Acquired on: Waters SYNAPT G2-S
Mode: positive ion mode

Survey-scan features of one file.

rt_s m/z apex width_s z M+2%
18 561.370 3.9e2 48 - -
23 170.164 3.4e2 24 - -
26 665.416 3.3e2 28 - -
31 439.193 6.1e2 37 - -
31 431.236 4.7e2 28 - -
31 226.144 4.5e2 44 - -
31 252.170 3.6e2 48 - -
31 187.125 3.4e2 48 - -
35 430.089 6.2e2 48 - -
35 101.060 3.2e2 32 - -
38 343.014 7.0e2 40 - -
38 371.101 4.8e2 45 - -
38 794.711 4.7e2 41 - -
38 267.967 4.3e2 28 - -
38 121.040 3.7e2 25 - -
38 516.540 2.7e2 17 - -
43 234.184 5.3e2 44 - -
43 327.383 5.0e2 28 - -
43 806.726 2.8e2 41 - -
43 228.102 2.8e2 33 - -
47 522.599 6.8e2 25 - -
47 167.034 4.7e2 48 - -
47 137.096 3.8e2 24 - -
47 834.750 3.3e2 24 - -
47 296.292 2.6e2 20 - -
51 237.079 5.7e2 20 - -
51 709.119 4.8e2 37 - -
51 811.756 4.5e2 25 - -
51 268.300 3.7e2 21 - -
51 615.177 3.5e2 32 - -
55 822.753 6.2e2 44 - -
55 690.189 4.8e2 17 - -
55 322.211 4.7e2 25 - -
55 315.175 4.4e2 25 - -
55 835.754 4.4e2 37 - -
55 768.703 4.0e2 20 - -
55 324.325 3.9e2 25 - -
55 181.158 3.7e2 33 - -
55 410.185 3.4e2 25 - -
55 311.269 3.3e2 25 - -
63 149.044 3.4e2 48 - -
118 335.167 7.4e2 46 - -
122 351.141 7.4e2 41 - -
122 363.309 6.5e2 29 - -
125 688.517 6.5e2 24 - -
125 644.489 6.4e2 25 - -
130 846.543 7.4e2 29 - -
130 733.511 6.9e2 49 - -
130 746.555 4.6e2 29 - -
133 796.733 7.1e2 183 - -
133 761.588 6.6e2 29 - -
133 758.497 5.9e2 25 - -
133 614.482 5.6e2 32 - -
133 787.598 4.7e2 86 - -
133 122.980 4.2e2 20 - -
138 770.544 7.0e2 32 - -
138 658.506 4.4e2 29 - -
138 223.218 4.1e2 29 - -
142 675.353 7.0e2 41 - -
142 509.357 6.9e2 146 - -
142 323.196 5.8e2 37 - -
142 490.318 5.7e2 29 - -
142 679.410 5.5e2 37 - -
142 126.022 4.4e2 131 - -
147 797.735 5.6e2 49 - -
147 492.297 5.2e2 29 - -
147 452.193 5.1e2 16 - -
147 720.365 4.7e2 29 - -
150 467.299 7.1e2 49 - -
150 386.236 7.1e2 57 - -
150 689.330 7.0e2 20 - -
150 335.125 6.9e2 99 - -
150 576.272 4.1e2 32 - -
154 259.282 7.0e2 82 - -
154 745.416 7.0e2 45 - -
154 342.211 6.7e2 24 - -
154 280.096 6.0e2 89 - -
154 645.305 5.5e2 32 - -
154 291.994 5.2e2 102 - -
154 469.248 5.1e2 17 - -
154 681.477 4.3e2 25 - -
159 491.264 6.7e2 20 - -
159 502.810 5.9e2 34 - -
159 783.563 5.2e2 25 - -
159 601.280 4.8e2 29 - -
162 483.218 7.3e2 37 - -
162 599.878 5.7e2 29 - -
162 655.374 4.9e2 32 - -
167 409.272 6.2e2 203 - -
167 499.150 6.1e2 151 - -
167 271.151 5.2e2 34 - -
167 158.012 4.8e2 57 - -
167 241.272 4.3e2 74 - -
171 230.151 5.2e2 94 - -
171 151.096 4.3e2 44 - -
171 298.184 4.0e2 29 - -
171 607.385 3.9e2 61 - -
171 817.664 3.8e2 37 - -
171 241.235 3.8e2 37 - -
175 680.473 6.8e2 37 - -
175 380.293 6.3e2 102 - -
175 246.125 6.0e2 66 - -
175 836.764 5.2e2 158 - -
175 262.131 4.6e2 33 - -
175 379.135 3.4e2 37 - -
179 268.976 5.0e2 37 - -
179 441.296 4.6e2 65 - -
179 193.146 4.4e2 24 - -
179 307.201 3.7e2 20 - -
182 848.762 5.7e2 29 - -
182 461.194 5.6e2 69 - -
182 331.149 5.2e2 29 - -
182 167.154 4.7e2 240 - -
182 441.320 4.2e2 37 - -
187 363.309 6.5e2 159 - -
187 149.045 5.2e2 40 - -
187 268.300 4.7e2 20 - -
191 477.299 6.9e2 37 - -
191 234.185 5.9e2 106 - -
191 136.940 4.2e2 37 - -
196 430.090 6.2e2 29 - -
196 335.166 5.2e2 62 - -
196 365.136 4.9e2 25 - -
196 782.719 4.1e2 40 - -
199 539.160 4.7e2 37 - -
199 149.082 4.0e2 29 - -
199 187.126 3.7e2 57 - -
204 191.056 7.3e2 97 - -
204 797.737 5.5e2 49 - -
207 223.216 7.4e2 159 - -
207 371.100 4.5e2 32 - -
207 600.464 4.2e2 64 - -
207 496.336 3.9e2 28 - -
207 753.233 3.3e2 29 - -
207 838.780 3.2e2 20 - -
207 207.185 3.1e2 49 - -
211 280.190 7.3e2 24 - -
211 212.164 5.8e2 168 - -
211 611.351 4.0e2 117 - -
216 181.158 6.1e2 20 - -
216 809.736 5.4e2 36 - -
216 231.250 4.9e2 57 - -
216 129.054 3.2e2 32 - -
216 681.482 3.1e2 28 - -
219 185.165 5.6e2 25 - -
219 834.750 4.9e2 97 - -
219 556.439 4.7e2 62 - -
219 253.143 4.3e2 40 - -
219 665.458 4.1e2 94 - -
219 225.158 3.7e2 44 - -
224 823.744 7.4e2 53 - -
224 824.768 6.9e2 77 - -
224 174.090 5.4e2 126 - -
224 768.698 5.0e2 62 - -
228 144.927 6.6e2 25 - -
228 237.159 6.2e2 194 - -
228 343.015 6.0e2 175 - -
228 237.078 6.0e2 89 - -
228 231.121 5.4e2 40 - -
228 132.055 4.9e2 40 - -
228 262.180 4.6e2 60 - -
228 182.173 4.6e2 62 - -
228 787.605 4.1e2 40 - -
228 292.187 4.1e2 40 - -
228 224.164 3.8e2 85 - -
228 308.025 3.5e2 32 - -
228 135.080 3.4e2 28 - -
228 693.448 3.3e2 36 - -
232 153.138 7.3e2 82 - -
232 417.031 7.2e2 109 - -
232 242.282 6.5e2 42 - -
232 690.194 4.7e2 77 - -
232 849.760 4.2e2 57 - -
232 821.740 3.5e2 40 - -
232 345.166 3.5e2 72 - -
232 105.954 3.2e2 24 - -
236 166.159 7.2e2 224 - -
236 324.986 6.8e2 216 - -
236 327.381 5.8e2 106 - -
236 401.236 4.7e2 65 - -
236 298.045 4.2e2 45 - -
236 407.335 4.1e2 32 - -
236 788.603 3.8e2 62 - -
236 838.759 2.7e2 62 - -
239 251.046 7.0e2 150 - -
239 173.079 5.8e2 187 - -
239 539.162 5.6e2 82 - -
239 499.155 3.5e2 28 - -
244 283.048 7.3e2 134 - -
244 445.291 6.7e2 49 - -
244 822.748 6.4e2 167 - -
244 374.341 6.4e2 80 - -
244 381.110 6.2e2 37 - -
244 225.196 6.2e2 251 - -
244 312.360 4.7e2 42 - -
244 228.102 4.0e2 37 - -
244 843.671 3.8e2 33 - -
244 485.301 3.0e2 42 - -
248 178.873 6.0e2 89 - -
248 246.123 6.0e2 78 - -
